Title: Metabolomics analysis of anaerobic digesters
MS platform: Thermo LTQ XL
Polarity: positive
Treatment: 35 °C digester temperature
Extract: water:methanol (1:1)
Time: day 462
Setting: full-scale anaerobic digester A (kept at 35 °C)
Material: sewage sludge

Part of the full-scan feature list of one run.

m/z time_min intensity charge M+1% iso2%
298.186 7.49 5.7e4 - - -
608.384 7.49 4.1e4 1 32 -
629.313 7.49 1.6e4 - - -
124.095 7.49 1.1e4 - - -
376.226 7.49 7.9e3 - - -
359.724 7.50 3.6e4 - - -
345.188 7.52 2.0e4 - - -
337.126 7.52 1.5e4 - - -
202.216 7.52 1.3e4 - - -
127.086 7.52 1.1e4 - - -
266.157 7.52 9.6e3 - - -
64.015 7.53 1.3e5 - - -
164.116 7.53 1.8e4 - - -
279.170 7.54 7.2e4 - - -
274.237 7.54 1.9e4 - - -
232.190 7.54 1.3e4 - - -
340.237 7.54 9.5e3 - - -
319.115 7.56 6.2e4 - - -
501.785 7.56 1.8e4 - - -
166.113 7.56 1.5e4 - - -
199.039 7.56 1.2e4 - - -
120.966 7.56 9.5e3 - - -
329.149 7.56 9.4e3 - - -
390.357 7.57 2.5e4 - - -
458.348 7.59 2.1e4 - - -
326.067 7.59 1.8e4 - - -
399.357 7.59 1.7e4 - - -
199.180 7.59 1.2e4 - - -
297.126 7.59 1.1e4 - - -
268.096 7.60 3.1e4 - - -
265.154 7.62 2.5e4 - - -
606.368 7.62 1.4e4 - - -
698.485 7.63 4.5e4 2 92 -
780.454 7.63 1.6e4 - - -
624.379 7.63 1.2e4 - - -
267.172 7.63 1.1e4 - - -
340.259 7.65 1.9e5 2 30 -
361.731 7.66 4.6e4 - - -
673.340 7.66 2.0e4 - - -
81.987 7.66 1.5e4 - - -
361.238 7.66 9.3e3 - - -
737.565 7.68 1.3e5 1 44 -
753.435 7.68 6.0e4 1 37 34
286.120 7.68 2.9e4 - - -
358.270 7.68 1.7e4 - - -
652.411 7.69 3.4e4 1 35 -
704.502 7.69 2.7e4 - - -
361.229 7.71 1.1e5 - - -
286.106 7.71 2.1e4 - - -
288.117 7.71 2.0e4 - - -
194.760 7.71 1.0e4 - - -
739.572 7.72 1.9e4 - - -
358.224 7.72 1.0e4 - - -
268.097 7.74 2.9e4 - - -
262.201 7.74 1.9e4 - - -
378.321 7.74 1.9e4 - - -
197.164 7.74 1.3e4 - - -
151.096 7.74 1.0e4 - - -
359.742 7.75 2.4e4 - - -
391.284 7.75 1.5e4 - - -
717.366 7.75 1.5e4 - - -
250.180 7.75 1.4e4 - - -
164.079 7.75 1.3e4 - - -
264.196 7.75 1.3e4 - - -
359.250 7.76 1.7e4 - - -
359.256 7.76 1.6e4 - - -
359.213 7.76 1.6e4 - - -
331.172 7.76 1.4e4 - - -
740.464 7.78 1.4e4 - - -
146.094 7.78 1.3e4 - - -
398.002 7.78 9.6e3 - - -
359.246 7.79 3.5e4 - - -
286.120 7.79 2.9e4 - - -
318.181 7.79 1.1e4 - - -
155.154 7.81 2.9e4 - - -
380.254 7.81 1.7e4 - - -
81.987 7.81 1.6e4 - - -
260.221 7.81 1.5e4 - - -
302.305 7.81 1.2e4 - - -
146.980 7.81 8.9e3 - - -
64.015 7.82 1.7e5 - - -
289.097 7.82 2.4e4 - - -
199.180 7.82 1.7e4 - - -
696.437 7.84 2.2e4 - - -
178.125 7.84 1.9e4 - - -
114.091 7.84 1.9e4 - - -
370.295 7.84 1.1e4 - - -
166.115 7.84 9.9e3 - - -
325.073 7.85 2.0e4 - - -
230.248 7.85 1.6e4 - - -
225.134 7.85 1.1e4 - - -
337.212 7.87 2.2e4 - - -
367.230 7.87 2.0e4 2 35 -
502.287 7.87 1.4e4 - - -
112.895 7.87 1.1e4 - - -
144.080 7.88 1.0e5 - - -
164.140 7.88 1.2e4 - - -
302.269 7.88 7.8e3 - - -
161.107 7.90 2.0e5 1 8 -
122.096 7.90 4.7e4 - - -
